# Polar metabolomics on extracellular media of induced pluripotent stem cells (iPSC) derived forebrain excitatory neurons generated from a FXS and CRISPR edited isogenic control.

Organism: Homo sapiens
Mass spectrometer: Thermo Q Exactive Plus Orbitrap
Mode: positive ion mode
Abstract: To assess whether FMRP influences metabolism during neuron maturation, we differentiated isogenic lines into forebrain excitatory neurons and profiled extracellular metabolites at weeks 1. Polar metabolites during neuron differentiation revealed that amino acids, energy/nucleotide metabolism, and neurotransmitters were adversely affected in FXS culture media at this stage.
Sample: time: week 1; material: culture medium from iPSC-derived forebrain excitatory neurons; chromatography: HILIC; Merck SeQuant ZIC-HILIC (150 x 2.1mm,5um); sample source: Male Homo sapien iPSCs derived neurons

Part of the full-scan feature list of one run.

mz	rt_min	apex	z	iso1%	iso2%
206.096	2.25	3.3e5	-	-	-
139.075	2.25	9.4e4	-	-	-
139.112	2.25	9.1e4	-	-	-
336.201	2.25	8.7e4	-	-	-
206.086	2.25	7.4e4	-	-	-
230.248	2.27	4.4e5	-	-	-
288.253	2.27	2.9e5	1	20	-
681.231	2.27	2.4e5	-	-	-
272.258	2.27	1.7e5	-	-	-
458.143	2.27	1.3e5	-	-	-
99.044	2.27	1.3e5	-	-	-
227.128	2.27	8.7e4	-	-	-
353.048	2.27	8.6e4	-	-	-
155.107	2.27	8.6e4	-	-	-
141.091	2.27	7.2e4	-	-	-
131.070	2.27	6.3e4	-	-	-
279.101	2.27	5.1e4	-	-	-
132.056	2.27	5.1e4	-	-	-
236.128	2.30	3.9e5	-	-	-
442.112	2.30	3.6e5	-	-	-
120.081	2.30	3.3e5	-	-	-
166.086	2.30	2.6e5	-	-	-
258.243	2.30	2.6e5	-	-	-
983.243	2.30	2.0e5	1	42	-
115.076	2.30	1.2e5	-	-	-
703.213	2.30	1.1e5	-	-	-
150.091	2.30	7.6e4	-	-	-
198.185	2.30	5.7e4	-	-	-
97.076	2.32	4.2e5	-	-	-
172.133	2.32	1.1e5	-	-	-
476.306	2.32	1.1e5	-	-	-
520.333	2.32	9.6e4	-	-	-
449.349	2.32	8.1e4	-	-	-
228.196	2.32	5.8e4	-	-	-
371.327	2.32	5.3e4	-	-	-
244.191	2.35	2.9e5	-	-	-
778.284	2.35	2.6e5	-	-	-
432.280	2.35	1.8e5	-	-	-
202.144	2.35	1.2e5	-	-	-
163.112	2.35	1.0e5	-	-	-
223.119	2.35	7.5e4	-	-	-
208.169	2.35	6.6e4	-	-	-
133.101	2.35	5.9e4	-	-	-
231.251	2.35	5.6e4	-	-	-
304.248	2.37	3.1e5	-	-	-
388.254	2.37	2.4e5	-	-	-
240.232	2.37	2.3e5	-	-	-
165.031	2.37	1.8e5	-	-	-
279.170	2.37	1.3e5	-	-	-
400.244	2.37	1.2e5	-	-	-
262.238	2.37	1.1e5	-	-	-
800.265	2.37	8.7e4	-	-	-
214.144	2.37	8.0e4	-	-	-
207.018	2.37	6.2e4	-	-	-
210.134	2.37	5.2e4	-	-	-
239.106	2.39	4.4e5	-	-	-
98.985	2.39	3.0e5	-	-	-
869.237	2.39	3.0e5	1	43	-
152.071	2.39	2.0e5	-	-	-
891.219	2.39	1.9e5	1	47	-
354.205	2.39	1.1e5	-	-	-
161.096	2.39	1.0e5	-	-	-
156.138	2.39	1.0e5	-	-	-
327.201	2.39	9.3e4	-	-	-
194.129	2.39	4.5e4	-	-	-
175.090	2.39	4.1e4	-	-	-
799.196	2.42	3.5e5	-	-	-
567.163	2.42	3.2e5	-	-	-
344.228	2.42	3.2e5	-	-	-
244.059	2.42	3.0e5	-	-	-
139.123	2.42	1.8e5	-	-	-
245.186	2.42	1.7e5	-	-	-
204.067	2.42	1.5e5	-	-	-
108.081	2.42	1.3e5	-	-	-
347.103	2.42	1.2e5	-	-	-
226.012	2.42	1.2e5	-	-	-
282.136	2.42	1.2e5	-	-	-
241.986	2.42	1.0e5	-	-	-
196.119	2.42	8.0e4	-	-	-
176.035	2.42	7.9e4	-	-	-
144.928	2.42	7.8e4	-	-	-
160.133	2.42	6.9e4	-	-	-
393.297	2.42	4.2e4	-	-	-
193.134	2.44	3.5e5	-	-	-
283.175	2.44	2.6e5	-	-	-
222.098	2.44	2.5e5	-	-	-
300.202	2.44	2.3e5	-	-	-
174.149	2.44	1.9e5	-	-	-
188.071	2.44	1.8e5	-	-	-
468.128	2.44	1.8e5	-	-	-
460.159	2.44	1.6e5	-	-	-
205.097	2.44	1.5e5	-	-	-
313.176	2.44	1.5e5	-	-	-
212.164	2.44	1.4e5	-	-	-
182.048	2.44	1.4e5	-	-	-
265.154	2.44	1.2e5	-	-	-
198.112	2.44	1.2e5	-	-	-
265.129	2.44	1.1e5	-	-	-
159.092	2.44	1.0e5	-	-	-
212.128	2.44	8.8e4	-	-	-
